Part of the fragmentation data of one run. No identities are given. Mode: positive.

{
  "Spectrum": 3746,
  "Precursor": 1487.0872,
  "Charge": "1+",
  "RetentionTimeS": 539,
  "peakList": [[184.0734, 100.0], [185.0769, 6.2], [125.0001, 3.7]]
}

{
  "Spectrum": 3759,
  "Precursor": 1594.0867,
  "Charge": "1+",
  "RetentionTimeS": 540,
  "peakList": [[184.0734, 100.0], [806.5699, 5.5], [125.0000, 5.2]]
}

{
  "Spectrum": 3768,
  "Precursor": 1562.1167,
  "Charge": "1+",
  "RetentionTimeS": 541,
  "peakList": [[184.0734, 100.0], [806.5687, 4.4], [125.0000, 4.0], [756.5516, 3.9]]
}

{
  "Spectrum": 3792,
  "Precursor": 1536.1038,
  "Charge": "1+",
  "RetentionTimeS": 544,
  "peakList": [[184.0736, 100.0], [780.5549, 3.9], [756.5550, 3.4], [125.0002, 3.4]]
}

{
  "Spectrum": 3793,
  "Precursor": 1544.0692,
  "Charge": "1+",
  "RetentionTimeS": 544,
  "peakList": [[184.0736, 100.0], [806.5706, 4.8], [125.0001, 4.3]]
}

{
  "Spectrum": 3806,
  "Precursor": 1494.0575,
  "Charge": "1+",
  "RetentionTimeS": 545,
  "peakList": [[184.0737, 100.0], [756.5555, 7.5], [125.0002, 4.2]]
}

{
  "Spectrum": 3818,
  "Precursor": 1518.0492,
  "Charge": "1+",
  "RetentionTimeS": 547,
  "peakList": [[184.0734, 100.0], [780.5518, 6.6], [125.0001, 4.5]]
}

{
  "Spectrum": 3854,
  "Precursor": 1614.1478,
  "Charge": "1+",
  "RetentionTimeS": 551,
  "peakList": [[184.0734, 100.0], [125.0000, 4.6], [782.5693, 3.3], [832.5848, 3.2]]
}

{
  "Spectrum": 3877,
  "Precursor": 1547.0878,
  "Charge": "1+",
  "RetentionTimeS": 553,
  "peakList": [[184.0734, 100.0], [185.0769, 6.2], [125.0000, 4.9], [783.5721, 4.0], [782.5710, 3.9]]
}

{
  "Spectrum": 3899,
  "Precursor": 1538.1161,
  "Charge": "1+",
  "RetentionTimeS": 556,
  "peakList": [[184.0733, 100.0], [125.0001, 3.8], [782.5702, 3.7], [756.5526, 3.7]]
}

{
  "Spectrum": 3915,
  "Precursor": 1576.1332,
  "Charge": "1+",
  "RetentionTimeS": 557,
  "peakList": [[184.0734, 100.0], [125.0000, 4.6], [782.5701, 3.2], [794.5683, 3.2]]
}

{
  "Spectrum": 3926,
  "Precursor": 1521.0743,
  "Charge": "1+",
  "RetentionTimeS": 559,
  "peakList": [[184.0737, 100.0], [185.0770, 6.2], [125.0004, 4.7]]
}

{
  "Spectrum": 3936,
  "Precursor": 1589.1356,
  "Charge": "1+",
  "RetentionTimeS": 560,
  "peakList": [[184.0734, 100.0], [185.0769, 5.7], [125.0000, 4.5]]
}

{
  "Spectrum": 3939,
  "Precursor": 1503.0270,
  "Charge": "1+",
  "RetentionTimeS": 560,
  "peakList": [[184.0734, 100.0], [623.5033, 56.2], [597.4870, 48.6], [624.5074, 45.4], [598.4910, 42.7], [313.2737, 27.2], [339.2892, 14.9], [337.2738, 12.7], [756.5537, 6.9], [109.1016, 6.7], [314.2765, 6.7], [117.0699, 6.2], [105.0704, 5.7], [119.0859, 5.7], [340.2932, 5.6], [338.2765, 5.6], [131.0857, 5.5], [133.1013, 5.2]]
}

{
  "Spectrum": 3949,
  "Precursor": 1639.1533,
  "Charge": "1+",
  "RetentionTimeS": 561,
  "peakList": [[184.0734, 100.0], [185.0770, 5.4], [125.0000, 5.4]]
}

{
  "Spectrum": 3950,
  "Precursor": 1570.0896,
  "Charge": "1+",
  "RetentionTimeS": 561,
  "peakList": [[184.0734, 100.0], [806.5695, 5.6], [125.0000, 5.1]]
}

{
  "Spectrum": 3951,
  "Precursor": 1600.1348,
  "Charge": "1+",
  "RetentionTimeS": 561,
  "peakList": [[184.0733, 100.0], [125.0000, 4.5], [806.5680, 3.7], [794.5699, 3.3]]
}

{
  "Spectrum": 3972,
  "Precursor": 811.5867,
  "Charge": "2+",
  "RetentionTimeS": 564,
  "peakList": [[184.0735, 100.0], [185.0770, 38.5], [186.0778, 33.4], [86.0970, 11.9], [187.0817, 7.2], [125.0000, 5.0], [302.2100, 4.7], [87.1002, 3.8]]
}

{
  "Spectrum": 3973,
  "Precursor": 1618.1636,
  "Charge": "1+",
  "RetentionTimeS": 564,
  "peakList": [[184.0734, 100.0], [185.0769, 22.3], [186.0778, 12.5], [125.0000, 6.1]]
}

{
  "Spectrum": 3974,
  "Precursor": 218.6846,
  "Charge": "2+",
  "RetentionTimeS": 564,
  "peakList": [[60.9866, 100.0], [105.0456, 47.7], [159.1133, 45.8], [110.3586, 45.4], [61.5977, 45.3], [111.1653, 44.6], [153.5298, 43.6], [50.5140, 42.7], [90.8952, 41.8], [129.2228, 41.1], [58.5240, 38.8]]
}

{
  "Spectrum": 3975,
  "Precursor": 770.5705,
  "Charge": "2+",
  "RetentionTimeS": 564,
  "peakList": [[184.0734, 100.0], [86.0970, 7.6], [646.4881, 3.5], [125.0002, 3.3]]
}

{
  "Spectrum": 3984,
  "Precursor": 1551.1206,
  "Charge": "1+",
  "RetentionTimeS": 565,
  "peakList": [[184.0734, 100.0], [185.0768, 5.3], [125.0001, 4.7]]
}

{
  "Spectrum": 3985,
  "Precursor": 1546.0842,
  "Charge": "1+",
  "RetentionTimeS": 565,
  "peakList": [[184.0734, 100.0], [806.5696, 7.6], [125.0001, 4.4]]
}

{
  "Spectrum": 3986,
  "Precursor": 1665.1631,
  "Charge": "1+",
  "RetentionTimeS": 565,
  "peakList": [[184.0734, 100.0], [185.0769, 5.2], [125.0001, 4.9], [833.5888, 3.1]]
}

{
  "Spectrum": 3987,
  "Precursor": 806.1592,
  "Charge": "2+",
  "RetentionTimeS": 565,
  "peakList": [[184.0734, 100.0], [86.0970, 8.0], [125.0001, 3.3]]
}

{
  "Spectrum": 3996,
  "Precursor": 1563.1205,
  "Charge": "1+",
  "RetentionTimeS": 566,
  "peakList": [[184.0734, 100.0], [185.0769, 5.8], [125.0001, 4.2]]
}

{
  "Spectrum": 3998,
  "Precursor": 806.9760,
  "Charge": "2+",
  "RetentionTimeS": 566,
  "peakList": [[184.0734, 100.0], [125.0000, 5.1]]
}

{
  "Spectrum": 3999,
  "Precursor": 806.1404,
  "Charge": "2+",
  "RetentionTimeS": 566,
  "peakList": [[184.0734, 100.0], [86.0970, 9.2], [125.0001, 4.0]]
}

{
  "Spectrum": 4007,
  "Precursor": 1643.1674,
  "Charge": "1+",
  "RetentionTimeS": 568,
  "peakList": [[184.0734, 100.0], [185.0769, 22.0], [186.0779, 11.3], [125.0000, 6.3]]
}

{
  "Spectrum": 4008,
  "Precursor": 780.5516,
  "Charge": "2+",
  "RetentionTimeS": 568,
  "peakList": [[184.0734, 100.0], [86.0970, 9.0], [125.0000, 3.7]]
}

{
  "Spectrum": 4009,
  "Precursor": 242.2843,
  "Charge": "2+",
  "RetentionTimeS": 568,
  "peakList": [[242.2842, 100.0], [142.1591, 3.0], [186.2216, 2.5], [184.2063, 0.8]]
}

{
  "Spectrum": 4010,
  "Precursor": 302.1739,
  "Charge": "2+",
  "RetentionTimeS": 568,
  "peakList": [[60.9918, 100.0], [288.8086, 66.1], [185.3781, 63.5], [251.8127, 56.7], [65.9427, 53.1], [148.5063, 53.0], [78.4932, 49.4], [53.0882, 49.3]]
}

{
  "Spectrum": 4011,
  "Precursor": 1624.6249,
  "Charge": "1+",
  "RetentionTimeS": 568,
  "peakList": [[184.0735, 100.0], [550.3297, 90.9], [198.0892, 50.3], [478.3296, 50.3], [551.3330, 34.6], [479.3329, 15.3], [828.5444, 14.4], [829.5448, 12.7], [125.0001, 11.8], [1221.3391, 10.8], [623.5040, 9.3], [163.0156, 9.1], [645.4859, 8.5], [769.4717, 8.0], [1093.2178, 7.6], [1624.6152, 6.6], [1221.8322, 6.4], [646.4882, 6.4]]
}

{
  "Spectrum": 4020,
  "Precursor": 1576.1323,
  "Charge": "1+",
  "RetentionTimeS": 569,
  "peakList": [[184.0735, 100.0], [125.0001, 4.2], [806.5706, 3.4]]
}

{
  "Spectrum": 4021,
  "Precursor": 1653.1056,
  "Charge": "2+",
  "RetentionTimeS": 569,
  "peakList": [[550.3298, 100.0], [1249.8180, 86.3], [1653.0956, 69.7], [1250.3192, 55.1], [478.3296, 40.8], [551.3328, 29.6], [1249.3153, 28.9], [1236.8103, 27.7], [1237.3119, 18.5], [504.3451, 14.9], [1250.8068, 13.3], [860.4897, 12.5], [623.5042, 12.0], [479.3323, 10.4], [1236.3234, 10.2], [728.2407, 9.1], [383.1670, 9.0], [820.5859, 8.8]]
}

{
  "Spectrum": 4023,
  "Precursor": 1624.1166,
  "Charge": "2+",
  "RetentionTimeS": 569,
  "peakList": [[550.3295, 100.0], [1624.1187, 68.7], [478.3294, 52.5], [1220.8365, 49.6], [1221.3394, 39.6], [551.3326, 26.8], [1092.7189, 16.4], [828.5419, 16.2], [1220.3519, 14.7], [1221.8259, 12.8], [479.3325, 11.0], [623.5038, 10.7], [1093.2152, 10.5], [829.5446, 9.9], [820.5854, 9.5], [769.4705, 8.5], [1084.7794, 6.7], [1092.2214, 6.1]]
}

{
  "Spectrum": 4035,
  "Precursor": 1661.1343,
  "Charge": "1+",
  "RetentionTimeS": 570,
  "peakList": [[645.4854, 100.0], [671.5012, 96.4], [146.9818, 67.9], [672.5043, 58.4], [646.4888, 56.4], [769.4773, 52.9], [795.4930, 50.9], [828.5511, 37.4], [796.4969, 34.7], [854.5673, 34.5], [770.4817, 33.9], [829.5546, 28.2], [855.5694, 27.7], [184.0733, 23.0], [198.0889, 13.9], [623.5017, 12.8], [649.5179, 7.8], [513.2375, 7.6]]
}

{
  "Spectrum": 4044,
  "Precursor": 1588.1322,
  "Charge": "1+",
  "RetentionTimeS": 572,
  "peakList": [[184.0735, 100.0], [125.0000, 4.0], [806.5689, 3.1]]
}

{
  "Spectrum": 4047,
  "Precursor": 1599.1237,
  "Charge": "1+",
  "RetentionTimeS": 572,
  "peakList": [[184.0734, 100.0], [125.0000, 5.1], [185.0768, 5.0]]
}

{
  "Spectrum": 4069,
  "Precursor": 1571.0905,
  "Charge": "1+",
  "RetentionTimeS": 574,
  "peakList": [[184.0737, 100.0], [185.0773, 5.7], [125.0003, 5.0], [806.5721, 3.3]]
}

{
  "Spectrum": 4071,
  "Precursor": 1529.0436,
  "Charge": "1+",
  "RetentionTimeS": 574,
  "peakList": [[623.5046, 100.0], [624.5080, 87.7], [313.2741, 6.1], [131.0858, 5.5], [109.1017, 5.2], [117.0703, 4.8], [119.0861, 4.5], [184.0742, 4.1], [239.2384, 4.0], [133.1015, 3.5], [145.1018, 3.3]]
}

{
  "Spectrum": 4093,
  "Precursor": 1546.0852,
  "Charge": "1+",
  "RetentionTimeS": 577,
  "peakList": [[184.0736, 100.0], [782.5702, 7.9], [125.0002, 4.3]]
}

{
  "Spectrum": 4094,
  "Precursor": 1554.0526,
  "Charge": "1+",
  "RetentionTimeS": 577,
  "peakList": [[649.5202, 100.0], [623.5045, 89.8], [184.0738, 14.6], [131.0859, 7.8], [119.0859, 6.2], [109.1017, 6.0], [145.1015, 4.9], [117.0703, 4.8], [107.0860, 4.4], [354.2799, 4.0], [121.1015, 3.7], [313.2743, 3.6], [385.2749, 3.5], [133.1012, 3.1]]
}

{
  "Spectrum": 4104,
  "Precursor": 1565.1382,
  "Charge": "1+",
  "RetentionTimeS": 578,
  "peakList": [[184.0737, 100.0], [185.0772, 5.7], [125.0002, 4.6], [782.5704, 4.6], [783.5740, 3.7]]
}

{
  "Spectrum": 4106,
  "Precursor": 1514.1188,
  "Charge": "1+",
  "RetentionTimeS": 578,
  "peakList": [[184.0736, 100.0], [782.5687, 4.3], [732.5548, 3.9], [125.0002, 3.6]]
}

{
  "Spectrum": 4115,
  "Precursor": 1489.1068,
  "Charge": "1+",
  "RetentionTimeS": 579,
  "peakList": [[184.0734, 100.0], [185.0768, 6.1], [125.0001, 4.0]]
}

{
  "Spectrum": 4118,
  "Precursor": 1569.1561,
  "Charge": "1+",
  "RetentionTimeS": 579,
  "peakList": [[184.0733, 100.0], [185.0768, 24.7], [186.0778, 15.7], [125.0000, 5.5], [784.5759, 3.2], [785.5791, 3.0], [621.4862, 3.0]]
}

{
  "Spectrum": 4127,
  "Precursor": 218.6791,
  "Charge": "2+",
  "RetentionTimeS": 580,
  "peakList": [[216.4573, 100.0], [129.7230, 19.3], [166.7682, 18.3], [59.1937, 17.9], [189.8551, 17.3], [53.0828, 17.2]]
}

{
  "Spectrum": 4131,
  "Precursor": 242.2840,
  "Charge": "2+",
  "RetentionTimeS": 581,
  "peakList": [[242.2843, 100.0], [142.1592, 2.9], [186.2216, 2.1], [184.2063, 0.9]]
}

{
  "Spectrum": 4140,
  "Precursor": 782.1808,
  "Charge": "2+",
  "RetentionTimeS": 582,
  "peakList": [[184.0734, 100.0], [125.0000, 3.7]]
}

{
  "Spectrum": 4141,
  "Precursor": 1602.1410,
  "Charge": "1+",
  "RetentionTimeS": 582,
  "peakList": [[184.0734, 100.0], [125.0001, 4.5], [820.5857, 3.7], [782.5692, 3.3]]
}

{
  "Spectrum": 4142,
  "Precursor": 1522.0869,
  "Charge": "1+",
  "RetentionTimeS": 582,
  "peakList": [[184.0734, 100.0], [124.9999, 3.8], [732.5552, 3.2], [758.5699, 3.1]]
}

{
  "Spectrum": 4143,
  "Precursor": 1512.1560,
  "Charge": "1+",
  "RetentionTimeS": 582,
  "peakList": [[184.0733, 100.0], [185.0770, 5.9], [125.0000, 4.7]]
}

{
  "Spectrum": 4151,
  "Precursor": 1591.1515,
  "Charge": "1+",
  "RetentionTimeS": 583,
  "peakList": [[184.0734, 100.0], [185.0770, 5.3], [125.0001, 4.9]]
}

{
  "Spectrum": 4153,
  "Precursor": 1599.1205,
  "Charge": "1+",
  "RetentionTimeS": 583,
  "peakList": [[184.0733, 100.0], [185.0768, 6.1], [125.0000, 5.1], [808.5848, 3.1]]
}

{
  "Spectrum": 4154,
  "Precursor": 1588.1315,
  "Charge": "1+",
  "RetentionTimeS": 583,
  "peakList": [[184.0734, 100.0], [806.5677, 4.7], [125.0000, 4.0], [782.5699, 3.9]]
}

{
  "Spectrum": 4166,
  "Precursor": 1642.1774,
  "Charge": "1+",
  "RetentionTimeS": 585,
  "peakList": [[184.0734, 100.0], [125.0001, 5.2], [185.0769, 3.0]]
}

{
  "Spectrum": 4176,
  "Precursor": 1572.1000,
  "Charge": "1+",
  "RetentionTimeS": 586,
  "peakList": [[184.0734, 100.0], [782.5688, 4.4], [125.0000, 4.4]]
}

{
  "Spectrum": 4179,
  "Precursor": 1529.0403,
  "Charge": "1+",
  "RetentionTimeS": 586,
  "peakList": [[623.5037, 100.0], [624.5070, 90.4], [184.0735, 30.1], [313.2742, 5.7], [131.0857, 5.0], [109.1014, 4.6], [119.0857, 4.1], [117.0703, 3.9], [239.2360, 3.5], [354.2793, 3.4], [145.1014, 3.2]]
}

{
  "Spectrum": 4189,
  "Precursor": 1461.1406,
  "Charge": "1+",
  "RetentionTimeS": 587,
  "peakList": [[184.0736, 100.0], [125.0000, 4.2], [758.5717, 3.9]]
}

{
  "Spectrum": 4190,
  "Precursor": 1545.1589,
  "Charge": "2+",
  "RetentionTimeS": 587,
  "peakList": [[184.0736, 100.0], [185.0771, 18.2], [186.0782, 6.4], [125.0003, 4.2]]
}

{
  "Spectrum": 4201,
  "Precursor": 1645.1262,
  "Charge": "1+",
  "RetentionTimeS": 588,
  "peakList": [[184.0734, 100.0], [758.5698, 7.0], [125.0001, 5.0]]
}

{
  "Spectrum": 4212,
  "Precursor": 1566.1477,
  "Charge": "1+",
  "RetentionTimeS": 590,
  "peakList": [[184.0733, 100.0], [125.0001, 4.0], [758.5675, 3.2], [808.5837, 3.1]]
}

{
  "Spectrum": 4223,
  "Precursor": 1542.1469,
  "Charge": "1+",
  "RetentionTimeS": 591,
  "peakList": [[184.0734, 100.0], [758.5699, 4.7], [125.0002, 4.5], [784.5851, 3.5]]
}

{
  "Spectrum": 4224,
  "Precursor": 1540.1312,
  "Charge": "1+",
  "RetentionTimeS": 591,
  "peakList": [[184.0734, 100.0], [758.5674, 4.4], [782.5690, 4.2], [124.9999, 3.8]]
}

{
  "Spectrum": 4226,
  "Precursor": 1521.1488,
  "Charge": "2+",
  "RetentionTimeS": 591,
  "peakList": [[184.0734, 100.0], [185.0769, 26.1], [186.0779, 16.6], [125.0000, 5.7], [760.5764, 3.5], [761.5781, 3.1]]
}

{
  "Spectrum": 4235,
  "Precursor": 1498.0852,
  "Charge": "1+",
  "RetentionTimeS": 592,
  "peakList": [[184.0734, 100.0], [758.5688, 8.3], [125.0000, 3.5]]
}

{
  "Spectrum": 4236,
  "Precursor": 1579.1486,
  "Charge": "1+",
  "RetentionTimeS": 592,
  "peakList": [[184.0734, 100.0], [185.0769, 6.0], [125.0001, 3.9]]
}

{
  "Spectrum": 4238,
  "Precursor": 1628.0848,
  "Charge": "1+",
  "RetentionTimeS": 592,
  "peakList": [[599.5035, 100.0], [600.5069, 75.0], [313.2736, 59.3], [314.2771, 16.4], [203.1796, 7.4], [119.0858, 6.6], [133.1013, 5.2], [330.2788, 4.6], [239.2369, 4.2], [367.2850, 3.5], [184.0733, 3.4], [131.0856, 3.2], [117.0702, 3.0], [121.1016, 3.0]]
}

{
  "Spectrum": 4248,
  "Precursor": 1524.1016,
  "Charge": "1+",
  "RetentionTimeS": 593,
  "peakList": [[184.0734, 100.0], [758.5688, 5.1], [125.0001, 4.0]]
}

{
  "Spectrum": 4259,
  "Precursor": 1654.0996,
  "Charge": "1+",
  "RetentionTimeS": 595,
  "peakList": [[625.5200, 100.0], [626.5235, 74.8], [339.2899, 52.1], [340.2932, 14.8], [203.1796, 7.1], [121.1016, 7.1], [119.0860, 6.6], [133.1014, 5.8], [265.2526, 5.5], [135.1172, 4.8], [330.2794, 4.4], [131.0859, 4.2]]
}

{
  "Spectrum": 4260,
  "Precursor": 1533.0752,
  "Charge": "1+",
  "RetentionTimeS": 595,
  "peakList": [[625.5201, 100.0], [626.5234, 82.5], [339.2899, 50.9], [340.2936, 13.7], [119.0859, 7.9], [121.1016, 7.9], [203.1800, 7.6], [135.1173, 6.1], [109.1016, 6.0], [133.1014, 5.7], [265.2527, 5.1], [330.2796, 5.0], [184.0732, 4.5], [131.0860, 4.4], [107.0863, 4.3]]
}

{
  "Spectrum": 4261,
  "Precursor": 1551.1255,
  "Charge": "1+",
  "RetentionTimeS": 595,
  "peakList": [[184.0733, 100.0], [185.0768, 6.3], [125.0000, 4.9], [784.5865, 3.1]]
}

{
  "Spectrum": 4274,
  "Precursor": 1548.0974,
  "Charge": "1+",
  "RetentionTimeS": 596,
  "peakList": [[184.0736, 100.0], [125.0001, 3.9], [808.5823, 3.5]]
}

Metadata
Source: Mus musculus
Mass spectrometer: Thermo Q Exactive HF-X Orbitrap
Run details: material: liver; genotype: p53 K316P mutant; method: reversed phase C18 lipidomics, positive/negative switching; strain: C57BL/6J; extract: water/methanol/MTBE liquid-liquid partition; chromatography: Reversed phase; Acquity BEH C18 (100 x 2.1mm, 1.7um)
Data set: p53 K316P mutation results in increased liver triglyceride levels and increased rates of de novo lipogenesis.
